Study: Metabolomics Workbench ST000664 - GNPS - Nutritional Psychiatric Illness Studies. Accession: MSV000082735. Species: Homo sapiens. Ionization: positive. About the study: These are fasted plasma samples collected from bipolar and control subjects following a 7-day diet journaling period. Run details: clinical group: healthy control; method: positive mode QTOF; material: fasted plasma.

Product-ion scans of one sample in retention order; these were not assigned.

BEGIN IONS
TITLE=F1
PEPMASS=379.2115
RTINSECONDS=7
98.9711 27
149.0166 89
154.9254 85
172.9349 78
196.9336 109
198.9480 33
214.9438 999
232.9540 62
256.9540 261
256.9904 128
257.9552 24
258.9506 261
274.9650 31
274.9965 57
280.0809 95
296.9430 29
318.9532 21
318.9841 78
END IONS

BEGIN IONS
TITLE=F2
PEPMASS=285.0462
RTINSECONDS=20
71.0346 380
73.0341 175
88.0586 77
88.0645 161
90.0553 136
105.0869 105
110.0249 43
116.9504 89
116.9625 244
124.0356 114
150.9529 38
177.0347 691
179.0323 999
END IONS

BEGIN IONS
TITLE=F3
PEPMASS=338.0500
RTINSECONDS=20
71.0387 143
73.0341 32
88.0633 117
90.0618 26
105.0913 37
124.0401 28
177.0431 858
179.0406 999
230.0486 39
232.0436 76
283.0487 36
285.0434 105
336.0425 25
END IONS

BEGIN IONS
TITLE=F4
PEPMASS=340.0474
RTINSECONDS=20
71.0388 110
73.0354 65
88.0642 57
90.0611 47
177.0430 276
179.0397 999
181.0359 279
232.0349 24
234.0405 40
287.0461 69
END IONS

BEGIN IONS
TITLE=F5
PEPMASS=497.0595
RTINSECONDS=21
177.0432 999
179.0391 510
179.8138 25
230.0425 142
232.0434 145
283.0482 371
285.0424 338
336.0347 52
336.0585 318
337.0012 26
338.0519 800
389.0444 65
391.0247 28
391.0537 93
442.0709 59
444.0479 93
480.1652 21
END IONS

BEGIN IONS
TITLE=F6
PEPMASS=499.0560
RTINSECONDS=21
71.0402 42
88.0634 25
107.0842 30
177.0430 775
179.0401 999
181.0353 116
181.0510 42
194.0756 43
196.0632 65
230.0428 45
230.0504 28
232.0390 138
234.0365 50
283.0504 249
285.0485 642
287.0405 215
287.0733 24
336.0443 44
338.0497 705
340.0469 543
391.0678 184
393.0356 92
393.0518 132
444.0374 29
446.0543 111
END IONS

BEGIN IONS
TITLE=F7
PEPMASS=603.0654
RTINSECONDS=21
177.0435 730
179.0461 312
230.0429 146
230.0588 78
232.0453 151
283.0497 986
285.0467 509
312.0331 73
336.0523 983
336.0688 204
337.0495 230
337.0660 107
338.0493 999
338.0686 240
389.0642 362
390.0597 88
391.0553 681
442.0524 231
442.0669 101
443.0616 238
444.0504 834
444.0790 137
446.0516 181
470.5553 223
495.0727 160
497.0595 103
497.0796 115
550.0628 233
END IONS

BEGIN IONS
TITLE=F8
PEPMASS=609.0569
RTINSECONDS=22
112.8960 999
114.8917 528
246.7859 195
270.8233 423
272.8227 227
276.8977 282
278.8995 222
286.7708 287
288.7693 501
294.8741 309
304.7392 425
318.7152 189
320.7195 330
322.7148 391
328.7820 230
341.7673 347
394.7620 198
394.7792 321
396.6549 217
396.7704 247
412.8062 240
428.7289 225
452.7836 290
468.7445 569
468.7751 183
510.7723 369
526.7098 270
556.5403 506
END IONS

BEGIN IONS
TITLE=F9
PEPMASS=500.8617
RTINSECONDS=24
112.8951 999
114.8931 670
136.9400 196
138.9383 258
140.9333 119
220.9419 273
234.9146 123
238.9226 210
244.7931 126
246.7896 134
260.7553 162
262.7581 361
262.9295 114
268.8315 703
270.8293 690
294.8751 190
318.9229 213
320.7204 459
320.9164 243
320.9363 162
336.6920 267
344.7607 383
360.7327 134
402.7208 658
402.9786 222
418.6882 298
418.8679 236
500.8657 475
END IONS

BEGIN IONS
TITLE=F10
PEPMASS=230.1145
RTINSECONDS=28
59.0616 18
149.1329 73
149.1588 44
195.1350 184
212.1677 261
213.1478 52
230.1150 999
END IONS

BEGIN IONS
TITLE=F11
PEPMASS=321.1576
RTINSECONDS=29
96.9254 44
112.8915 24
136.9381 9
136.9463 17
138.9400 137
139.0327 9
140.9298 35
162.8990 28
178.9302 10
220.9415 33
222.9415 22
222.9838 107
222.9954 22
223.0268 33
238.9847 23
238.9943 86
276.9014 19
321.1532 999
END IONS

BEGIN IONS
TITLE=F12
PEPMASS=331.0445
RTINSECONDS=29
56.9675 33
96.9974 25
124.0066 34
126.0226 25
128.0013 24
138.0203 30
141.0276 24
155.0458 23
161.0391 26
163.0513 28
163.0579 32
165.0364 24
166.9522 32
179.0488 35
181.0214 33
181.0656 107
183.0412 36
195.0412 39
199.0748 34
207.0426 171
225.0567 228
232.9876 36
251.0325 104
269.0475 192
270.0833 26
270.9472 420
287.0518 356
331.0450 999
END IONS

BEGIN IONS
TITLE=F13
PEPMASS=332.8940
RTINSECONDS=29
136.9405 999
213.0587 30
227.1611 20
234.9159 775
271.0327 22
272.9404 82
332.8910 178
END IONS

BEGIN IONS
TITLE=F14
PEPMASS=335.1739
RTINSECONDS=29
94.9336 22
116.8873 32
136.9400 481
138.9382 459
176.8748 172
192.9058 83
234.9160 192
236.9151 547
236.9516 51
273.0276 25
301.1161 155
335.1753 999
END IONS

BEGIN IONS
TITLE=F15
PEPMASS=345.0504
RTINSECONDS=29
104.9922 158
112.8997 175
113.1083 120
126.9846 154
136.9382 343
136.9743 314
136.9837 309
141.9666 93
142.9794 135
165.0668 151
166.0893 101
180.8942 105
180.9665 395
185.0444 186
198.0219 124
201.0472 436
212.8466 114
213.0429 271
242.0117 572
257.0283 524
257.0576 126
262.8975 127
262.9812 737
300.9843 403
301.0267 999
328.0300 106
328.0915 106
345.0465 390
END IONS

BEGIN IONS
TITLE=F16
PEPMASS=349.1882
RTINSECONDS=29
112.0981 24
114.8935 32
207.0467 43
215.0337 11
220.9315 44
244.9957 47
251.0389 24
251.1966 12
261.0404 24
269.0428 49
287.0602 25
331.0468 162
331.1816 14
332.0439 54
332.1917 14
349.1853 999
END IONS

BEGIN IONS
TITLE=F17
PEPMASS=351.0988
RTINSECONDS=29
94.9268 33
104.9927 100
112.8963 113
186.9957 211
188.9922 15
252.9320 160
269.0010 362
269.0278 92
307.0298 79
334.0721 20
351.0981 999
END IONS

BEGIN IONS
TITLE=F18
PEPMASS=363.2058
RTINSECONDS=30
111.9697 20
112.1006 28
115.1220 32
171.0190 31
196.0423 35
199.0169 32
212.0288 32
214.0486 47
236.9457 23
240.0265 23
258.0275 62
258.0434 22
280.9072 22
284.0196 78
302.0227 253
318.9514 36
346.0165 999
363.2050 258
END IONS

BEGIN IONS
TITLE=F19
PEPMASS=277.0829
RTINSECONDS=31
79.0568 8
98.9757 103
112.8961 65
136.9384 21
156.9339 29
156.9492 11
157.0192 111
157.0523 27
158.0150 26
158.9961 31
217.0172 108
217.0508 38
217.0771 27
221.1196 14
277.0843 999
END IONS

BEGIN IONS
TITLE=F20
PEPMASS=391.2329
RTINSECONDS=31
181.0637 49
207.0435 102
225.0548 129
243.0625 21
251.0343 68
269.0459 154
287.0556 244
331.0449 999
355.0143 23
391.2364 60
END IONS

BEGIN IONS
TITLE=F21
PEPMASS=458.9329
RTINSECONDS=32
59.0635 87
136.9429 214
160.8968 68
235.0813 110
278.9562 209
278.9739 40
294.9287 327
299.1579 41
346.0215 89
360.9471 124
360.9727 113
376.9342 999
398.9897 95
399.0249 24
422.9316 98
422.9525 110
458.9316 75
END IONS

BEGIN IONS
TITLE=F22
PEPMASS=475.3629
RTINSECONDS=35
59.0622 52
100.1115 74
302.1859 26
376.2572 730
475.3613 999
END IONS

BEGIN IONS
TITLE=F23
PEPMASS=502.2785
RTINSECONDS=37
70.0664 8
88.0770 229
119.0858 119
135.0810 28
281.1367 21
295.1247 7
415.2100 227
485.3635 8
500.6617 10
500.6845 8
502.2803 999
END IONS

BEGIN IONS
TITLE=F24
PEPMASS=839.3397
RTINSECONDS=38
425.1370 308
453.1676 999
839.3388 132
END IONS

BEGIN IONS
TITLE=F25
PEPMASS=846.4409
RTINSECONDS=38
119.0860 113
135.0809 32
281.1374 63
415.2123 999
432.2388 447
846.4431 183
END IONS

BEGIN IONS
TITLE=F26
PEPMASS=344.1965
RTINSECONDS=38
59.0626 749
84.0815 40
85.0293 356
98.9846 234
115.0493 28
133.0961 40
135.0423 81
152.0557 75
153.0672 70
168.0563 34
169.0802 45
174.9935 46
183.1793 114
187.0300 36
201.0532 499
215.0231 211
243.0137 54
251.0026 164
251.0488 41
285.2022 204
286.1438 700
286.1753 44
291.2320 45
309.2555 46
327.0097 220
327.0797 999
327.2211 79
344.1965 572
END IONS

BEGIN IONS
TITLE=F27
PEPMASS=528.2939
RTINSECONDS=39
87.0416 43
88.0769 22
100.1121 32
107.0901 43
113.1100 25
114.0916 37
119.0859 486
133.0671 37
135.0795 184
147.0678 22
203.1223 33
281.1327 56
281.1450 23
327.1943 46
405.9553 88
415.2105 999
453.1531 59
454.1752 84
511.3420 63
END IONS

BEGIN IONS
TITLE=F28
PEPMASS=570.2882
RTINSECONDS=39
116.9690 166
134.9796 21
156.0454 54
156.0775 45
195.0355 789
283.1945 17
371.2300 101
499.3529 23
570.2900 999
END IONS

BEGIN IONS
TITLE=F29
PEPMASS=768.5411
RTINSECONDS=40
302.1908 22
376.2581 999
393.2869 443
452.8756 20
453.1652 287
454.1671 340
456.1656 20
751.5138 73
END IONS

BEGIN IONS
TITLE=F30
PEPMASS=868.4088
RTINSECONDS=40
453.1666 999
454.1706 954
END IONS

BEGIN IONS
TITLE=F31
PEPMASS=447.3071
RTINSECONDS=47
59.0645 26
116.9678 23
119.0841 30
119.0928 11
120.0904 13
133.1041 24
145.1021 17
147.1167 28
159.1156 23
161.1303 32
173.1306 26
185.1270 11
195.0352 193
199.1423 26
213.1600 16
253.0896 96
255.2111 323
273.2203 489
285.2560 22
369.0074 12
389.0630 14
401.3065 58
411.2852 32
429.3032 45
429.3304 18
430.2303 100
437.2026 15
447.3089 999
END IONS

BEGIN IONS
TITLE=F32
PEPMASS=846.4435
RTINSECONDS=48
119.0857 106
135.0800 28
281.1382 55
415.2120 999
432.2376 284
846.4412 101
END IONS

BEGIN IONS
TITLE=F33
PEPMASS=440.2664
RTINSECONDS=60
57.0716 96
71.0875 160
99.0065 130
100.1105 118
113.1328 120
117.0214 85
134.9699 148
144.1074 59
149.0224 116
149.0294 60
167.0348 55
180.9793 999
195.0381 64
198.9919 946
214.9537 86
223.1693 59
283.1761 66
311.1185 412
317.9170 70
353.3331 55
355.1155 148
380.0613 76
405.2986 256
422.3461 235
423.2477 732
423.2936 60
423.3226 282
423.3437 279
END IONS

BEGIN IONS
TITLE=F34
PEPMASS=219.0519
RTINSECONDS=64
54.9872 50
54.9944 30
71.9521 56
98.9758 999
116.9837 41
158.9944 218
159.0121 35
159.0292 233
203.1406 90
END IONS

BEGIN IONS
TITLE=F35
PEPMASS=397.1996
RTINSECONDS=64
69.0348 24
83.0477 24
111.0447 51
115.0491 22
119.0850 985
129.0527 32
135.0802 54
149.0268 91
150.0269 39
199.1146 22
256.9601 66
263.1262 777
277.0242 25
337.2180 33
380.2238 20
397.2009 999
END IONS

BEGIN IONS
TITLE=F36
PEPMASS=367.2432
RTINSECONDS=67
59.0625 133
88.0763 16
100.1109 17
113.0573 12
195.0342 64
210.1979 25
263.0042 28
263.0157 19
263.9934 37
266.1462 37
279.0983 29
280.0923 67
283.1678 29
309.0366 20
309.0477 30
350.2762 123
367.2431 999
END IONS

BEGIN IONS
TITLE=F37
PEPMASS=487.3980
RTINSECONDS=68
59.0635 175
101.1181 67
137.0935 157
148.8901 123
177.1142 89
189.1603 92
245.2335 157
263.2332 489
281.2421 225
291.2266 114
398.3361 502
416.3715 342
424.9962 69
427.0075 139
427.1359 139
434.3561 279
434.3747 314
470.3828 327
487.3918 999
END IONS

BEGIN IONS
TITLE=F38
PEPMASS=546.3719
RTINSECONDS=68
57.0694 18
71.0890 20
87.0466 7
89.0584 33
121.0651 34
133.0918 27
184.0755 42
221.1394 46
291.2303 80
425.2871 16
449.3848 66
474.7906 68
529.3297 126
537.8547 109
537.8744 226
546.3733 999
END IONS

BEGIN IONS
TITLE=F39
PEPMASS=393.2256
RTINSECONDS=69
149.0224 161
150.0315 50
208.1251 59
217.0159 60
266.2597 50
272.9637 50
302.1759 35
302.1834 79
332.9731 74
333.0440 56
333.2797 74
358.3087 58
376.2591 999
376.3149 39
393.2272 141
END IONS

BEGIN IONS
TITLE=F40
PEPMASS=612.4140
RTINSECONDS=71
89.0617 50
133.0870 52
159.0876 29
177.1181 40
199.1223 26
205.0457 30
215.1436 24
221.1391 22
223.0560 92
271.2056 57
279.1096 111
291.2293 44
291.2464 52
309.1928 37
335.1725 85
335.2048 39
407.0035 37
539.0923 215
540.8282 28
559.4551 57
595.1246 64
595.1490 440
595.1665 124
595.1819 150
595.2116 22
603.9023 231
604.4161 30
612.4112 999
END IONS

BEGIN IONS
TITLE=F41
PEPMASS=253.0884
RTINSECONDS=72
59.0630 358
88.9362 25
114.9523 27
116.9681 751
134.9796 55
152.9881 30
195.0356 999
253.0885 137
END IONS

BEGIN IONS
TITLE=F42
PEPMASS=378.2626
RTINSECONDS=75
83.0872 111
98.9759 59
98.9808 49
100.1119 999
112.1011 31
116.9681 43
129.0180 45
129.0340 22
149.0252 48
167.1367 51
201.0404 194
201.1248 42
214.9550 43
256.9551 161
256.9688 295
257.9666 158
273.9775 65
274.9841 49
279.0938 844
318.0147 176
378.2592 303
END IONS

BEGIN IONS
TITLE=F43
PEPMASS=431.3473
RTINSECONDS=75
59.0626 680
116.9699 44
134.9772 18
195.0358 161
237.0817 229
271.2060 29
414.3010 46
431.3447 999
END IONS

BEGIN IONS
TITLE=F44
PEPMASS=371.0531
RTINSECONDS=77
55.0542 16
57.0719 25
59.0661 247
88.9367 42
116.9662 181
116.9790 48
123.1154 12
134.9790 77
159.0231 42
182.8408 15
184.8549 60
195.0363 510
246.2150 35
268.9462 237
310.9924 118
328.9989 131
329.0121 30
353.0349 157
353.3114 63
353.3300 40
354.0274 84
371.0562 999
END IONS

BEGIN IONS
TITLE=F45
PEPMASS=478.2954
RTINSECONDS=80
109.1045 20
337.2749 999
390.2337 26
396.2789 39
434.2502 61
460.2870 21
END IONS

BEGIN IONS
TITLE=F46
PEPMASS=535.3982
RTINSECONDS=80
116.9677 15
195.0330 129
247.2141 29
256.9633 30
339.2457 449
403.2997 74
414.9558 258
500.3748 114
518.4072 42
535.3963 999
END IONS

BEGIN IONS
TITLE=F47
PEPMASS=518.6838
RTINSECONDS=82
104.1077 154
184.0712 999
END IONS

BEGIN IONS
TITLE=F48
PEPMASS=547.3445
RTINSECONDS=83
86.1068 10
89.0621 20
104.1059 13
121.0651 18
133.0903 44
166.0914 21
177.1166 13
184.0739 79
185.0789 27
186.0766 43
187.0786 19
247.2211 7
248.2074 26
292.2353 12
324.9217 13
336.2555 13
404.2388 33
427.0180 54
427.0552 15
486.2084 10
487.0459 10
488.2723 16
529.3217 33
529.3485 60
530.3311 16
530.3778 209
544.3397 58
547.3483 999
END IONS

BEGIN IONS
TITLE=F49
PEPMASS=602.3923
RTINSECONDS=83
104.1074 38
184.0731 121
526.3266 74
544.3384 999
602.3946 74
END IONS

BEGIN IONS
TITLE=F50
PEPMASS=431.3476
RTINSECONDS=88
59.0624 965
116.9688 80
134.9770 26
195.0368 324
237.0847 425
413.3442 31
431.3532 999
END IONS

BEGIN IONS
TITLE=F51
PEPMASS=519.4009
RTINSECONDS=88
86.0977 35
146.9815 317
147.9823 23
184.0765 143
195.0303 44
217.0169 28
313.2769 101
314.2765 431
314.3045 67
336.2591 41
398.9721 76
399.1819 101
459.1468 41
459.1845 54
459.2402 241
460.2543 999
460.2834 93
465.3763 41
483.3839 56
501.3857 290
501.4235 42
519.3950 331
END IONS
